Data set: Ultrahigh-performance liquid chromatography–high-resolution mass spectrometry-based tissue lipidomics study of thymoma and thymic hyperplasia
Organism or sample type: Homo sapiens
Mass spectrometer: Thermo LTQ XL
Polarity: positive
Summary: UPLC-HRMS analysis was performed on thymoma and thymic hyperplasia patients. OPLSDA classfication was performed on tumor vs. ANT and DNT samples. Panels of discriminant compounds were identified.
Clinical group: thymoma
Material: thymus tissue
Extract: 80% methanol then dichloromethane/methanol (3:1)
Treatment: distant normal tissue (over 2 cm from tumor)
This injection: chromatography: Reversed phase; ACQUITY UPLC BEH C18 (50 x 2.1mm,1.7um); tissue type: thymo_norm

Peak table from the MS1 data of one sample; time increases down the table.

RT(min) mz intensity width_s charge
17.18 918.846 2.4e4 11 1
17.18 250.972 5.0e3 9 -
17.18 875.768 4.7e3 7 -
17.19 838.786 4.8e4 11 1
17.19 916.831 3.4e4 12 1
17.19 198.210 2.0e4 7 -
17.19 429.453 7.9e3 9 -
17.19 942.848 5.5e3 8 -
17.21 903.789 9.4e3 5 -
17.21 877.774 8.8e3 4 -
17.21 139.050 4.4e3 17 -
17.23 167.013 8.5e3 32 -
17.23 895.772 4.9e3 8 -
17.23 318.943 4.7e3 7 -
17.24 200.082 1.2e4 8 -
17.24 227.164 9.7e3 28 -
17.26 800.321 6.3e3 7 -
17.26 896.777 5.9e3 11 -
17.26 161.071 4.2e3 35 -
17.27 920.849 4.0e3 4 -
17.29 338.319 4.7e3 12 -
17.30 956.862 2.7e4 13 1
17.30 100.762 2.4e4 6 -
17.30 384.336 2.1e4 25 1
17.30 103.653 1.3e4 5 -
17.30 339.333 5.2e3 16 -
17.30 226.211 4.7e3 9 -
17.32 925.761 3.2e4 12 1
17.32 958.879 3.1e4 11 1
17.32 121.120 1.2e4 7 -
17.32 102.126 1.1e4 10 -
17.32 878.783 5.6e3 10 -
17.32 951.775 5.4e3 15 -
17.32 874.764 4.5e3 8 -
17.34 883.771 2.3e4 11 1
17.34 904.876 1.3e4 10 1
17.34 899.746 9.7e3 12 1
17.34 385.338 6.5e3 23 -
17.34 384.381 6.1e3 13 -
17.34 904.924 5.3e3 10 -
17.34 904.897 5.0e3 11 -
17.34 630.417 4.1e3 5 -
17.35 198.212 1.5e4 11 -
17.35 429.392 9.1e3 19 -
17.35 935.802 8.9e3 12 1
17.35 119.089 4.9e3 39 -
17.35 878.855 4.5e3 7 -
17.37 384.356 2.5e4 14 1
17.37 886.824 4.5e3 17 -
17.37 359.011 4.3e3 14 -
17.38 857.757 5.3e3 10 1
17.38 429.433 3.9e3 22 -
17.40 429.373 6.6e3 3 -
17.40 952.779 4.4e3 13 -
17.42 866.816 1.2e4 15 1
17.42 944.864 5.4e3 13 -
17.42 902.792 4.9e3 12 -
17.43 892.832 2.6e4 14 1
17.43 200.086 1.1e4 24 -
17.43 429.423 7.5e3 4 -
17.43 429.461 5.9e3 12 -
17.43 432.238 5.4e3 7 -
17.43 284.332 4.2e3 7 -
17.45 862.823 7.8e3 9 1
17.45 836.805 6.8e3 10 1
17.50 135.003 5.0e3 25 -
17.53 338.333 1.1e4 22 -
17.53 384.389 5.8e3 10 -
17.53 888.834 4.4e3 16 -
17.53 384.302 4.3e3 15 -
17.55 338.324 6.5e3 15 -
17.55 158.117 4.5e3 10 -
17.56 911.804 5.5e3 9 -
17.56 883.773 4.8e3 12 -
17.58 907.850 4.6e4 9 1
17.58 966.291 4.6e3 7 -
17.59 385.341 6.4e3 11 -
17.59 937.818 5.9e3 11 1
17.59 384.381 4.3e3 4 -
17.61 880.832 3.4e4 9 1
17.61 984.893 7.2e3 11 1
17.61 228.990 4.2e3 23 -
17.63 338.335 7.8e3 6 -
17.63 227.165 7.1e3 29 -
17.63 885.787 4.8e3 8 -
17.63 953.795 4.1e3 13 -
17.64 152.071 5.1e3 11 -
17.64 912.806 4.3e3 8 -
17.66 895.851 6.1e3 15 -
17.66 406.320 3.8e3 9 -
17.68 384.398 4.2e3 9 -
17.69 384.385 5.5e3 26 -
17.71 920.862 1.6e4 15 1
17.71 894.848 1.2e4 16 -
17.71 429.434 3.9e3 15 -
17.73 946.877 8.7e3 18 1
17.77 429.424 5.9e3 7 -
17.79 384.336 3.2e4 6 -
17.79 429.392 1.6e4 6 -
17.79 385.360 8.2e3 11 -
17.79 384.295 4.2e3 11 -
17.81 960.893 2.9e4 11 -
17.82 338.334 1.1e4 6 -
17.84 909.866 1.4e4 13 -
17.86 935.881 2.1e4 12 -
